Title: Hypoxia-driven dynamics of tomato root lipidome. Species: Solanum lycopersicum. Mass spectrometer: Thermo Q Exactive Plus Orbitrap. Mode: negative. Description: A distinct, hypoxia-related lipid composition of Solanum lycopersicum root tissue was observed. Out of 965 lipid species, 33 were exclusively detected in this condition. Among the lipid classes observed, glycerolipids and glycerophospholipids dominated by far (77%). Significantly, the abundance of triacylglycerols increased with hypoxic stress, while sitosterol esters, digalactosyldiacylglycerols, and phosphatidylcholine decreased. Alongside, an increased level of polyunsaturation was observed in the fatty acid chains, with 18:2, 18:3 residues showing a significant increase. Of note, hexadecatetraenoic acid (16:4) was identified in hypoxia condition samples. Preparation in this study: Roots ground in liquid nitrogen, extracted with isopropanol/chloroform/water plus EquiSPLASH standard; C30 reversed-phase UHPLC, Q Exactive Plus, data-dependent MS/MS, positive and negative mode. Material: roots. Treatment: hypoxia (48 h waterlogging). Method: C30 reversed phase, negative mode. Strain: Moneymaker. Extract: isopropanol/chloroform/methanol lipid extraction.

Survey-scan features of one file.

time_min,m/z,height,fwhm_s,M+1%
0.09,181.888,1.3e5,20,-
0.09,150.888,1.3e5,8,-
0.09,258.908,1.2e5,16,-
0.09,319.817,6.5e4,17,-
0.09,102.940,5.9e4,16,-
0.15,100.924,4.4e5,3,-
0.17,117.935,4.6e5,20,-
0.17,117.918,4.0e5,5,-
0.17,371.886,3.5e5,19,-
0.17,134.920,1.4e5,8,-
0.17,247.879,1.2e5,18,-
0.17,234.819,8.4e4,19,-
0.17,294.869,6.9e4,32,-
0.23,115.915,9.8e4,10,-
0.25,117.918,3.6e5,7,-
0.25,417.875,3.6e5,39,-
0.25,293.870,3.1e5,30,-
0.29,144.979,8.8e4,8,-
0.32,100.924,3.8e5,3,-
0.33,134.920,1.2e5,4,-
0.33,144.867,7.0e4,2,-
0.33,293.176,1.1e5,6,19
0.36,130.928,2.1e5,15,-
0.36,117.918,2.9e5,2,-
0.41,115.915,8.9e4,13,-
0.46,100.924,3.6e5,4,-
0.46,117.918,3.6e5,9,-
0.46,131.914,3.4e5,7,-
0.47,115.959,8.2e4,10,-
0.50,134.920,1.1e5,6,-
0.50,144.979,8.5e4,4,-
0.50,113.023,6.8e4,4,-
0.52,117.918,3.5e5,3,-
0.52,131.914,3.3e5,9,-
0.53,101.940,2.2e5,5,-
0.53,115.915,8.2e4,8,-
0.55,134.920,1.0e5,7,-
0.56,160.934,7.6e4,37,-
0.57,113.925,4.5e5,2,-
0.57,115.879,7.4e4,6,-
0.58,144.866,7.5e4,5,-
0.59,115.915,9.2e4,7,-
0.60,113.023,7.0e4,5,-
0.63,144.917,9.4e4,6,-
0.64,117.918,3.5e5,14,-
0.64,117.935,3.4e5,5,-
0.64,130.928,1.9e5,9,-
0.64,144.916,1.0e5,12,-
0.64,115.960,8.8e4,6,-
0.64,146.937,6.2e4,22,-
0.66,363.943,9.3e4,37,-
0.66,115.880,6.6e4,6,-
0.67,115.915,8.5e4,10,-
0.70,117.935,3.4e5,4,-
0.70,100.924,2.8e5,3,-
0.73,144.917,7.1e4,5,-
0.77,115.915,7.2e4,10,-
0.79,144.867,7.0e4,6,-
0.79,115.880,7.0e4,4,-
0.80,100.924,2.8e5,5,-
0.80,335.912,1.7e5,41,-
0.80,144.916,7.9e4,7,-
0.81,144.980,6.2e4,3,-
0.81,115.961,5.9e4,4,-
0.83,117.918,5.1e5,8,-
0.83,131.914,4.8e5,11,-
0.83,137.891,4.1e5,4,-
0.83,115.915,1.2e5,7,-
0.83,180.892,1.1e5,3,-
0.83,115.878,1.1e5,11,-
0.83,144.865,1.1e5,6,-
0.83,115.959,9.8e4,4,-
0.83,128.927,6.3e4,5,-
0.85,113.022,3.8e5,7,-
0.85,159.038,1.3e5,8,-
0.85,226.962,8.7e4,8,-
0.88,282.113,5.8e5,14,-
0.88,363.130,5.7e5,6,-
0.88,230.900,5.5e5,6,-
0.88,152.883,5.3e5,6,-
0.88,160.914,5.2e5,6,-
0.88,150.886,4.6e5,7,-
0.88,200.019,4.4e5,10,-
0.88,308.916,4.3e5,8,-
0.88,449.145,4.2e5,11,20
0.88,278.088,4.2e5,11,-
0.88,108.900,3.8e5,6,-
0.88,364.878,3.6e5,8,-
0.88,130.956,3.5e5,11,-
0.88,301.071,3.5e5,11,-
0.88,162.911,3.5e5,7,-
0.88,390.880,3.0e5,8,-
0.88,242.024,2.4e5,11,-
0.88,199.022,2.2e5,10,-
0.88,403.140,2.2e5,10,-
0.88,120.926,2.1e5,6,-
0.88,314.861,2.0e5,8,-
0.88,255.028,2.0e5,9,-
0.88,157.049,1.9e5,14,-
0.88,623.240,1.8e5,14,-
0.88,255.091,1.8e5,9,-
0.88,232.082,1.8e5,11,-
0.88,376.903,1.8e5,8,-
0.88,385.114,1.6e5,8,-
0.88,374.124,1.6e5,6,-
0.88,217.053,1.6e5,8,-
0.88,204.051,1.6e5,8,-
0.88,669.245,1.4e5,11,-
0.88,212.019,1.4e5,11,-
0.88,312.993,1.3e5,8,-
0.88,474.177,9.6e4,8,-
0.91,481.112,5.8e5,8,26
0.91,345.074,5.5e5,8,22
0.91,391.080,5.2e5,8,-
0.91,112.945,4.7e5,16,-
0.91,236.856,4.3e5,6,-
0.91,358.130,4.3e5,14,29
0.91,214.874,4.0e5,5,-
0.91,172.024,3.8e5,11,-
0.91,439.116,3.5e5,6,-
0.91,103.039,3.4e5,13,-
0.91,250.057,3.4e5,9,-
0.91,163.024,3.3e5,15,-
0.91,145.013,3.3e5,9,-
0.91,170.892,3.1e5,6,-
0.91,431.228,2.9e5,13,-
0.91,364.096,2.4e5,10,-
0.91,401.109,2.3e5,8,-
0.91,239.032,2.3e5,9,-
0.91,357.122,2.3e5,8,-
0.91,400.909,2.2e5,9,-
0.91,325.093,2.2e5,10,-
0.91,265.057,2.0e5,6,-
0.91,115.002,2.0e5,13,-
0.91,318.090,1.9e5,9,-
0.91,393.077,1.9e5,6,-
0.91,370.834,1.7e5,6,-
0.91,327.122,1.6e5,6,-
0.91,186.113,1.6e5,17,-
0.91,329.087,1.4e5,13,-
0.91,337.151,1.3e5,13,-
0.91,455.104,1.3e5,6,-
0.91,132.867,1.3e5,6,-
0.91,367.151,1.1e5,6,-
0.91,215.032,9.7e4,8,-
0.91,459.164,9.6e4,6,-
0.91,112.003,9.4e4,6,-
0.91,225.061,8.4e4,6,-
0.93,246.885,5.7e5,8,-
0.93,134.046,5.6e5,11,-
0.93,332.922,4.6e5,11,-
0.93,226.996,3.7e5,11,-
0.93,260.862,3.2e5,8,-
0.93,442.894,2.0e5,8,-
0.93,319.059,1.9e5,6,-
0.93,158.910,1.9e5,14,-
0.93,257.043,1.8e5,8,-
0.93,228.993,1.3e5,17,-
0.93,468.897,1.2e5,6,-
0.96,113.024,5.6e5,9,-
0.96,407.156,5.5e5,11,-
0.96,380.863,5.3e5,8,-
0.96,452.922,4.0e5,6,-
0.96,386.819,3.6e5,6,-
0.96,298.847,3.5e5,8,-
0.96,276.865,3.0e5,6,-
0.96,416.799,2.6e5,6,-
0.96,379.125,2.3e5,9,-
0.96,483.135,2.3e5,12,-
0.96,320.828,2.3e5,6,-
0.96,178.897,2.3e5,8,-
0.96,117.054,2.2e5,11,-
0.96,313.128,2.2e5,13,-
0.96,112.989,1.8e5,16,-
0.96,164.034,1.4e5,11,-
0.96,279.225,1.4e5,6,-
0.96,218.030,1.4e5,9,-
0.96,165.016,1.3e5,13,-
0.96,304.961,9.5e4,11,-
0.96,112.992,7.2e4,14,-
0.99,470.792,5.5e5,6,-
0.99,448.810,5.2e5,6,-
0.99,500.772,4.9e5,6,-
0.99,344.835,4.8e5,8,-
0.99,151.039,4.7e5,11,-
0.99,434.826,4.6e5,6,-
0.99,147.065,4.6e5,11,-
0.99,318.062,4.5e5,8,-
0.99,300.871,4.5e5,8,-
0.99,276.847,4.4e5,6,-
0.99,159.065,4.4e5,11,-
0.99,338.854,4.3e5,8,-
0.99,256.912,4.1e5,6,-
0.99,412.822,4.1e5,6,-
0.99,406.865,4.0e5,8,-
0.99,188.924,3.9e5,8,-
0.99,237.076,3.9e5,8,-
0.99,199.097,3.8e5,8,-
0.99,218.913,3.6e5,6,-
0.99,167.034,3.4e5,13,-
0.99,262.869,3.1e5,6,-
0.99,402.804,3.1e5,6,-
0.99,127.036,3.0e5,14,-
0.99,149.023,2.9e5,9,-
0.99,286.893,2.9e5,8,-
0.99,118.940,2.5e5,8,-
0.99,202.903,2.5e5,8,-
0.99,177.018,2.4e5,9,-
0.99,352.833,2.4e5,8,-
0.99,154.013,2.2e5,9,-
0.99,379.161,2.1e5,9,-
0.99,197.081,2.0e5,13,-
0.99,161.044,2.0e5,13,-
0.99,214.144,2.0e5,11,-
0.99,239.092,1.9e5,8,-
0.99,165.946,1.9e5,8,-
0.99,341.197,1.9e5,13,-
0.99,438.781,1.9e5,6,-
0.99,217.908,1.9e5,8,-
0.99,396.796,1.7e5,6,-
0.99,117.018,1.6e5,11,-
0.99,243.123,1.6e5,13,-
0.99,157.086,1.6e5,14,-
0.99,259.064,1.6e5,11,-
0.99,215.092,1.4e5,9,-
0.99,265.119,1.3e5,11,-
0.99,247.046,1.3e5,11,-
0.99,195.029,1.3e5,9,-
0.99,143.034,1.2e5,16,-
0.99,283.118,1.2e5,11,-
0.99,229.108,1.2e5,11,-
0.99,231.123,1.2e5,6,-
0.99,161.081,1.1e5,9,-
0.99,159.039,1.0e5,26,-
0.99,241.108,1.0e5,11,-
0.99,136.039,8.9e4,6,-
1.01,171.065,5.4e5,8,-
1.01,317.160,5.3e5,9,20
1.01,131.070,5.1e5,11,-
1.01,219.175,4.8e5,10,-
1.01,242.176,4.7e5,9,-
1.01,112.980,4.6e5,16,-
1.01,455.156,4.6e5,5,-
1.01,201.112,4.5e5,9,-
1.01,171.102,4.4e5,11,-
1.01,211.097,4.1e5,8,-
1.01,325.202,4.1e5,11,-
1.01,105.018,3.9e5,11,-
1.01,215.128,3.7e5,8,-
1.01,255.124,3.7e5,9,-
1.01,227.092,3.7e5,16,-
1.01,179.034,3.2e5,8,-
1.01,287.150,3.2e5,9,-
1.01,235.170,3.1e5,10,-
1.01,228.160,2.8e5,9,-
1.01,203.055,2.8e5,13,-
1.01,269.139,2.7e5,16,-
1.01,238.072,2.7e5,9,-
1.01,155.864,2.7e5,6,-
1.01,189.112,2.5e5,9,-
1.01,316.873,2.4e5,6,-
1.01,181.025,2.4e5,11,-
1.01,213.113,2.4e5,9,-
1.01,283.155,2.3e5,14,-
1.01,203.128,2.3e5,9,-
1.01,175.097,2.2e5,8,-
1.01,225.113,2.1e5,9,-
1.01,519.108,1.9e5,14,-
1.01,192.996,1.9e5,9,-
1.01,374.815,1.9e5,6,-
1.01,203.092,1.9e5,8,-
1.01,297.171,1.8e5,14,-
1.01,217.108,1.8e5,13,-
1.01,183.102,1.8e5,8,-
1.01,177.055,1.7e5,13,-
1.01,320.031,1.7e5,14,-
1.01,417.061,1.6e5,8,-
1.01,193.050,1.5e5,6,-
1.01,163.039,1.4e5,11,-
1.01,559.103,1.3e5,6,-
1.01,257.139,1.3e5,10,-
1.01,393.177,1.2e5,11,-
1.01,165.055,1.2e5,13,-
1.01,401.067,1.2e5,13,-
1.01,271.155,1.2e5,14,-
1.01,299.186,9.9e4,10,-
1.04,117.935,5.4e5,24,-
1.04,137.891,4.7e5,8,-
1.04,132.899,4.6e5,8,-
1.04,115.075,4.5e5,13,-
1.04,287.002,4.5e5,9,-
1.04,327.218,4.4e5,14,-
1.04,169.086,4.2e5,13,-
1.04,153.867,4.2e5,6,-
1.04,241.144,3.2e5,13,-
1.04,130.928,2.7e5,24,-
1.04,160.934,2.4e5,8,-
1.04,227.128,2.4e5,13,-
1.04,229.144,2.3e5,13,-
1.04,307.155,2.2e5,11,-
1.04,331.034,2.1e5,6,-
1.04,207.066,2.0e5,8,-
1.04,289.069,2.0e5,6,-
1.04,261.914,1.9e5,20,-
1.04,479.213,1.8e5,9,-
1.04,196.854,1.8e5,5,-
1.04,285.134,1.5e5,13,-
1.04,209.081,1.3e5,14,-
1.04,176.916,1.2e5,8,-
1.04,260.916,1.2e5,18,-
1.04,337.128,1.2e5,14,-
1.04,143.070,1.2e5,22,-
1.04,311.187,1.1e5,10,-
1.04,273.171,1.1e5,13,-
1.04,493.229,1.1e5,11,-
1.04,315.145,9.8e4,8,-
1.04,166.050,9.1e4,11,-
1.07,267.899,2.8e5,6,-
1.07,195.926,2.4e5,11,-
1.07,181.086,2.0e5,8,-
1.07,152.034,1.9e5,6,-
1.07,271.028,1.6e5,6,-
1.07,243.087,1.6e5,14,-
1.07,316.025,1.4e5,6,-
1.07,225.055,1.1e5,6,-
1.07,115.915,8.2e4,14,-
1.09,239.071,5.8e5,10,-
1.09,251.903,2.4e5,10,-
1.09,199.882,1.6e5,16,-
1.09,321.007,1.5e5,6,-
1.09,197.885,1.4e5,14,-
1.09,199.076,1.3e5,6,-
1.09,303.145,1.2e5,10,-
1.09,269.176,9.6e4,14,-
1.12,195.877,2.6e5,18,-
1.12,260.839,2.4e5,13,-
1.12,243.160,2.2e5,11,-
1.12,261.835,1.6e5,13,-
1.12,421.208,1.5e5,8,-
1.12,198.884,1.4e5,21,-
1.12,307.080,1.1e5,6,-
1.12,257.845,1.0e5,11,-
1.12,199.133,8.7e4,10,-
1.15,391.143,5.3e5,6,-
1.15,220.146,4.6e5,6,-
1.15,387.286,3.9e5,6,-
1.15,681.297,3.7e5,11,34
1.15,361.163,2.8e5,6,-
1.15,299.150,2.4e5,14,-
1.15,392.093,2.3e5,8,-
1.15,207.138,2.2e5,13,-
1.15,257.175,1.9e5,8,-
1.15,285.207,1.7e5,11,-
1.15,381.153,1.6e5,13,-
1.15,325.165,1.4e5,5,-
1.15,343.213,1.3e5,11,-
1.15,318.192,1.3e5,6,-
1.15,435.223,1.3e5,6,-
1.15,307.191,1.1e5,10,-
1.15,319.176,1.0e5,6,-
1.15,423.164,9.9e4,8,-
1.15,209.154,9.3e4,13,-
1.15,344.171,9.1e4,6,-
1.15,270.997,8.8e4,6,-
1.15,211.133,8.7e4,11,-
1.15,308.150,8.7e4,6,-
1.15,329.197,8.7e4,11,-
1.15,345.155,8.3e4,14,-
1.15,213.149,7.8e4,11,-
1.15,341.160,7.8e4,13,-
1.15,287.223,7.8e4,10,-
1.15,171.946,7.4e4,26,-
1.15,210.076,7.2e4,10,-
1.15,224.092,7.2e4,8,-
1.15,298.166,7.2e4,10,-
1.15,225.149,7.1e4,10,-
1.15,367.085,6.0e4,8,-
1.17,313.166,5.1e5,10,25
1.17,365.073,4.8e5,5,-
1.17,333.135,4.6e5,6,-
1.17,194.081,3.0e5,8,-
1.17,201.149,3.0e5,6,-
1.17,313.238,2.5e5,8,-
1.17,399.202,2.1e5,5,-
1.17,242.082,2.1e5,6,-
1.17,357.228,2.1e5,11,-
1.17,329.152,2.0e5,6,-
1.17,439.064,1.8e5,10,-
1.17,195.138,1.6e5,8,-
1.17,281.176,1.6e5,8,-
1.17,355.212,1.5e5,19,-
1.17,101.059,1.4e5,14,-
1.17,295.155,1.3e5,13,-
1.17,271.191,1.3e5,8,-
1.17,268.156,1.2e5,6,-
1.17,231.160,1.1e5,13,-
1.17,296.150,8.5e4,6,-
1.17,397.148,8.2e4,10,-
1.17,283.191,7.4e4,14,-
1.17,295.191,6.9e4,10,-
